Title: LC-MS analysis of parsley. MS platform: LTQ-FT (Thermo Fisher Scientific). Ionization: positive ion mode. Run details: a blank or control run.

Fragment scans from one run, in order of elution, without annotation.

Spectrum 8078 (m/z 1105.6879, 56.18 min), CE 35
1089.352 100

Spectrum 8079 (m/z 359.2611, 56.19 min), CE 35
127.019 2
135.072 4
188.176 7
202.154 6
209.050 4
243.854 3
265.212 3
278.212 2
290.941 3
296.680 5
301.210 5
313.114 7
317.803 13
323.311 22
324.222 2
336.021 4
339.364 2
340.694 67
341.335 100
342.113 6
343.100 4
350.293 5

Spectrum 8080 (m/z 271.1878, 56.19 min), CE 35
95.056 3
99.137 2
109.119 7
137.128 3
147.070 10
156.926 3
159.150 3
161.111 3
171.020 3
174.985 2
187.197 3
211.114 3
226.864 4
229.055 12
229.991 7
230.970 2
235.095 3
244.055 2
253.157 100
257.194 2

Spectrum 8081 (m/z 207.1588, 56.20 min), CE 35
89.024 23
101.052 2
118.960 3
133.073 46
145.117 23
151.048 100
161.193 3
165.095 3
166.012 12
179.077 4
189.163 9

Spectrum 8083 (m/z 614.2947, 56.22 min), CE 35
288.072 41
348.174 31
357.220 11
381.436 5
439.163 21
465.489 21
482.097 5
490.301 17
509.807 36
518.073 20
528.976 8
560.164 6
568.004 45
573.051 54
577.412 15
579.304 100
591.594 58
594.571 16
595.589 68
596.347 17
598.378 10
599.502 76
601.345 34

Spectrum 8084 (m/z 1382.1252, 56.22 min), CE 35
1339.190 58
1361.829 21
1364.228 43
1367.534 100

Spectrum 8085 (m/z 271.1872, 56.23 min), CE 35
81.081 2
95.033 8
120.863 2
135.066 2
146.922 6
155.060 3
158.068 4
159.150 2
171.023 5
173.089 4
177.167 3
182.912 3
184.106 4
189.001 4
192.961 3
196.923 5
211.036 3
212.953 2
214.247 3
226.125 2
227.053 7
229.101 16
229.963 9
231.163 3
234.108 3
234.863 7
239.016 7
241.122 2
243.280 5
253.128 100

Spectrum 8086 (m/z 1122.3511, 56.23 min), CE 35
646.054 3
666.114 2
678.300 4
767.222 2
777.971 20
858.344 6
878.369 10
879.190 4
890.097 29
899.042 4
970.198 5
990.154 100
991.269 12
1009.943 5
1102.604 3
1120.056 9

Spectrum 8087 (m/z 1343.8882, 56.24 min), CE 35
1278.974 51
1286.268 100

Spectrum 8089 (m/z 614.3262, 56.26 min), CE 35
292.008 20
326.258 12
329.658 24
356.140 20
356.943 9
389.319 15
396.411 12
415.087 5
435.490 50
464.971 12
471.207 44
472.003 21
487.334 11
496.027 24
507.370 9
508.427 15
543.570 13
544.534 14
558.317 11
559.599 5
567.688 67
570.237 15
571.602 33
572.300 4
573.456 7
578.116 41
579.057 43
588.777 20
593.794 83
595.605 100
596.827 63
597.614 36
598.748 9

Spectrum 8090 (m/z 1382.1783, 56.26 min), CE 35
1336.113 81
1351.338 29
1363.605 100
1364.347 45

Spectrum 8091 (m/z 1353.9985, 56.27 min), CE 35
1317.234 100
1335.565 83

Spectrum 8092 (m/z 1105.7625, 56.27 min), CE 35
777.366 39
1003.749 100
1005.928 91
1017.606 95
1087.947 61
1091.500 26

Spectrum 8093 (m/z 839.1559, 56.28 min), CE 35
482.140 8
508.971 14
650.190 27
663.934 7
765.686 7
778.445 15
792.879 29
794.491 15
796.026 6
797.712 28
799.246 12
812.031 4
818.488 20
821.003 100
822.009 11
835.993 15

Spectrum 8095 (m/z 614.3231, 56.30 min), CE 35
248.225 13
259.218 13
263.318 21
283.001 7
318.181 34
378.323 9
381.258 23
384.340 9
413.298 15
442.422 7
468.207 11
485.510 13
510.298 22
518.063 13
544.020 42
553.324 12
560.044 43
568.641 15
572.797 15
577.654 22
579.107 33
590.384 21
595.598 100
597.616 98
599.322 26
601.436 51

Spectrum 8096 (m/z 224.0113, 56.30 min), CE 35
151.954 3
153.123 6
182.887 100
196.218 2
200.916 4
205.056 2
206.037 5
207.085 17
208.113 13

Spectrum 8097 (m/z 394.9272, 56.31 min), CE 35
150.048 4
180.957 7
189.098 7
213.160 4
221.081 7
223.057 8
226.950 3
233.173 5
264.173 6
279.025 6
281.160 7
291.138 2
301.067 5
307.241 5
308.996 4
313.185 3
324.190 3
332.988 5
336.089 4
337.407 16
339.226 6
348.233 2
349.248 7
350.033 3
354.343 4
357.188 3
358.318 3
359.371 20
362.921 5
365.147 5
367.001 8
375.845 15
376.694 70
377.356 100
382.844 11
385.360 9

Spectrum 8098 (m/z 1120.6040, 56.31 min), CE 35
658.342 19
790.054 72
970.318 83
990.237 100
1093.995 73
1102.833 38
1103.529 56

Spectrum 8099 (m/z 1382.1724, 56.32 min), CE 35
1266.128 100

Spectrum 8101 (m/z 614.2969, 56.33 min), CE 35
197.177 10
238.111 75
246.108 20
279.132 14
300.891 13
323.256 9
357.293 11
397.229 29
401.962 30
454.903 36
469.498 56
484.152 18
489.450 28
530.126 26
539.489 15
542.585 80
557.274 23
564.211 88
567.912 16
568.743 16
570.620 51
579.337 32
583.583 41
586.733 12
588.941 34
591.331 22
592.066 54
595.861 80
596.693 100
605.070 17

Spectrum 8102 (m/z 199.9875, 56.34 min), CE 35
158.928 100

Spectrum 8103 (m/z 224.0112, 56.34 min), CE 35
151.912 4
153.010 6
179.800 2
182.862 100
200.814 8
208.223 10
209.099 3

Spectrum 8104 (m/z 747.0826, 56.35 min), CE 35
308.050 17
421.277 13
452.458 25
592.475 21
597.069 29
621.114 29
628.213 49
633.042 8
651.447 35
675.543 15
680.311 100
684.086 48
703.195 28
711.485 25
727.069 19
729.098 17
729.935 6
737.289 46
741.915 30

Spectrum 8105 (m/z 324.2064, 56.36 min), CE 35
212.048 4
268.173 66
269.171 100
307.151 9

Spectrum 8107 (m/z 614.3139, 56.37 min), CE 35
223.841 23
256.289 7
273.193 5
295.319 8
309.279 5
339.298 6
355.096 13
392.469 19
415.405 8
429.198 22
443.317 9
445.025 5
452.098 12
459.376 10
499.811 7
515.034 5
517.939 8
548.146 4
553.774 32
554.767 5
556.255 46
568.107 47
574.617 19
575.646 5
576.567 37
578.254 8
583.765 25
585.355 16
586.181 13
587.110 21
589.381 52
595.453 71
596.167 100
598.265 42
599.631 8
600.315 28

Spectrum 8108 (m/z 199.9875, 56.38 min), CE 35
158.905 100

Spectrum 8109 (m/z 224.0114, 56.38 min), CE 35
152.083 3
153.002 3
165.036 5
182.904 100
195.213 2
204.993 3
207.159 22
208.049 13

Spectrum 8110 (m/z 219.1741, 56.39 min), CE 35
161.071 2
203.085 100

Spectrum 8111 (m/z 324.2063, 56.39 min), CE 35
268.251 71
269.200 100
307.190 9

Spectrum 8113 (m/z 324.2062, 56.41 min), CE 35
212.186 3
268.196 100
